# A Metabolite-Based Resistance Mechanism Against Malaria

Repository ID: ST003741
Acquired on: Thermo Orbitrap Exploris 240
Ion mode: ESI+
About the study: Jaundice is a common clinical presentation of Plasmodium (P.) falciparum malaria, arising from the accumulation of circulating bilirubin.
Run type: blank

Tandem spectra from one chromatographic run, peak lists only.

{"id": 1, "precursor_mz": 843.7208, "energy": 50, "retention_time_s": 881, "ions": {"95.980": 48,"110.071": 100,"149.817": 42,"226.856": 46,"384.153": 42,"406.315": 43,"415.857": 53,"782.064": 46}}

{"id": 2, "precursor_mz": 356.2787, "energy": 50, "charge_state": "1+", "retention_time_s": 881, "ions": {"66.790": 76,"79.797": 86,"81.858": 100,"102.091": 91,"293.855": 88}}

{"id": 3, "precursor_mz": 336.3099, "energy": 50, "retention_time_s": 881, "ions": {"76.892": 96,"94.534": 100,"96.251": 92,"111.911": 91}}

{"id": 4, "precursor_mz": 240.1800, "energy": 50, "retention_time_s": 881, "ions": {"52.156": 73,"88.290": 100,"93.921": 80,"101.017": 86,"133.722": 87,"219.300": 87}}

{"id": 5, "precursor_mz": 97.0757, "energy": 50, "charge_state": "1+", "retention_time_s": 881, "ions": {"61.487": 11,"91.602": 10,"97.076": 100}}

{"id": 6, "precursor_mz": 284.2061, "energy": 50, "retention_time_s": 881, "ions": {"58.980": 71,"61.794": 100,"78.054": 69,"78.357": 62,"79.431": 64,"96.244": 70,"121.257": 59,"253.424": 77}}

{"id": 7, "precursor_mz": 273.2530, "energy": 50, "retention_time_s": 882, "ions": {"52.025": 56,"66.913": 61,"77.150": 50,"77.773": 51,"180.081": 100}}

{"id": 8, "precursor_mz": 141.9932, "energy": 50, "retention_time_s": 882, "ions": {"47.657": 93,"97.076": 100}}

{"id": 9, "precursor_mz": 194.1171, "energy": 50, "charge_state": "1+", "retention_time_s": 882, "ions": {"58.065": 36,"107.049": 27,"109.065": 9,"135.044": 100,"194.118": 70}}

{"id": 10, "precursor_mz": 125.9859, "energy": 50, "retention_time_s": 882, "ions": {"44.063": 53,"46.362": 55,"51.981": 64,"55.496": 59,"57.583": 57,"67.234": 67,"73.213": 62,"84.959": 100}}

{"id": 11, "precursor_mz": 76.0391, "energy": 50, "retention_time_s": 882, "ions": {"45.238": 60,"45.729": 54,"60.445": 60,"76.039": 100}}

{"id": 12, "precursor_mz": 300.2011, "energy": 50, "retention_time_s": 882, "ions": {"56.845": 99,"76.766": 88,"77.123": 100,"112.400": 87,"157.460": 90,"163.546": 93}}

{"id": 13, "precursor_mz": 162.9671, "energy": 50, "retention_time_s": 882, "ions": {"46.393": 84,"48.132": 77,"85.025": 75,"103.162": 77,"105.721": 100,"131.279": 75,"140.462": 92,"150.325": 80}}

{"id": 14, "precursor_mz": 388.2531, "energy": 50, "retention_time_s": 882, "ions": {"51.445": 83,"60.621": 100,"92.666": 94,"99.566": 90,"100.738": 80,"142.879": 92,"200.496": 93}}

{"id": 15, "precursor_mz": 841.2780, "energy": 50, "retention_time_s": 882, "ions": {"88.095": 35,"110.072": 100,"140.012": 32,"281.314": 36,"379.398": 36,"409.935": 42,"610.018": 36}}

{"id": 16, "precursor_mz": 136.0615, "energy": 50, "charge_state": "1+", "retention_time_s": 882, "ions": {"83.360": 13,"136.061": 100}}

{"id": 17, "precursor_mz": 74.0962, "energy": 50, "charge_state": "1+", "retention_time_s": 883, "ions": {"46.065": 10,"74.096": 100}}

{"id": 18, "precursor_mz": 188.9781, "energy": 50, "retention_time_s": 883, "ions": {"57.039": 95,"122.504": 83,"157.510": 89,"163.080": 100}}

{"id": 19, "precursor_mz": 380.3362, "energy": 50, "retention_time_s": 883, "ions": {"54.410": 70,"67.382": 61,"85.806": 66,"100.700": 77,"101.569": 74,"114.092": 59,"228.423": 100,"342.899": 69}}

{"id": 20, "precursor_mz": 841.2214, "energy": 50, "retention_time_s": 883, "ions": {"977.607": 86,"2114.775": 100}}

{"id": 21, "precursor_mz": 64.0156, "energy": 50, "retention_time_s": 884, "ions": {"51.279": 100,"58.630": 85}}

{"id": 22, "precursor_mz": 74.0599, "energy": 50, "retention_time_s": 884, "ions": {"46.065": 100,"74.060": 8}}

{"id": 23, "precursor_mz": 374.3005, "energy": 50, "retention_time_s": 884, "ions": {"50.494": 85,"55.542": 87,"66.584": 89,"268.309": 100}}

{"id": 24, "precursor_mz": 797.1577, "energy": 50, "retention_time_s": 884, "ions": {"95.907": 43,"110.071": 100,"362.584": 44}}

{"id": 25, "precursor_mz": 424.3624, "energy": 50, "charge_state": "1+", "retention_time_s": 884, "ions": {"50.933": 90,"116.983": 100,"212.133": 89,"224.179": 92,"349.115": 94,"354.005": 81}}

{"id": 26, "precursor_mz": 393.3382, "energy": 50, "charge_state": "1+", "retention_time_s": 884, "ions": {"60.000": 32,"78.341": 29,"103.251": 31,"174.695": 28,"250.157": 29,"322.254": 100}}

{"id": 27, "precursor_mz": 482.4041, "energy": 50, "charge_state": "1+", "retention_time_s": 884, "ions": {"60.947": 75,"131.419": 87,"204.246": 84,"450.563": 87,"472.569": 100}}

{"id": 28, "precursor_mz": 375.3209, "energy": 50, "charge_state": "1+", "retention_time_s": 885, "ions": {"94.013": 100,"113.119": 86,"150.093": 84,"206.946": 92}}

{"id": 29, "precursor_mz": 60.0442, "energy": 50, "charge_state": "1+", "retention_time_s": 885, "ions": {"42.034": 2,"43.018": 39,"60.044": 100}}

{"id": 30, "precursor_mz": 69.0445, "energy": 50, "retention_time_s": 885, "ions": {"52.647": 8,"69.045": 100}}

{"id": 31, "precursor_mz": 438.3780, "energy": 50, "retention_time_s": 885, "ions": {"51.958": 100,"239.101": 99,"278.103": 92,"426.364": 87}}

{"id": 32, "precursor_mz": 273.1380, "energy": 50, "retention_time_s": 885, "ions": {"52.684": 61,"54.293": 69,"171.945": 71,"180.081": 100,"273.136": 89}}

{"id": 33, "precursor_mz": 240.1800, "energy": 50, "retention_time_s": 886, "ions": {"57.652": 100,"90.548": 90,"119.887": 77,"120.201": 84,"210.255": 89}}

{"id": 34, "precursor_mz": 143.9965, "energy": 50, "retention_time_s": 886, "ions": {"69.826": 45,"72.081": 100,"106.367": 49}}

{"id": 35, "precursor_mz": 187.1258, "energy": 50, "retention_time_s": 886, "ions": {"100.968": 16,"118.968": 46,"119.975": 100,"126.022": 17}}

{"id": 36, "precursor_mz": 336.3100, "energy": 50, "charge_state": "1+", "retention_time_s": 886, "ions": {"57.310": 79,"74.911": 95,"77.315": 89,"77.731": 78,"94.554": 100,"99.112": 80,"181.069": 75}}

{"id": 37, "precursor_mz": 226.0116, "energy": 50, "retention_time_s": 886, "ions": {"60.252": 82,"76.455": 85,"76.587": 95,"154.210": 100}}

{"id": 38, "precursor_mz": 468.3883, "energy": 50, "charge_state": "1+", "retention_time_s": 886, "ions": {"149.826": 98,"151.849": 97,"154.821": 95,"189.949": 100}}

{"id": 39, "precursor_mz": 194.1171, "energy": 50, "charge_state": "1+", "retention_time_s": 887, "ions": {"58.065": 34,"107.049": 17,"135.044": 100,"194.117": 80}}

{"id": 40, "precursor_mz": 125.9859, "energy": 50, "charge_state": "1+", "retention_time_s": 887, "ions": {"46.242": 79,"55.935": 77,"57.776": 68,"67.896": 72,"69.329": 79,"71.118": 70,"75.724": 72,"84.960": 100}}
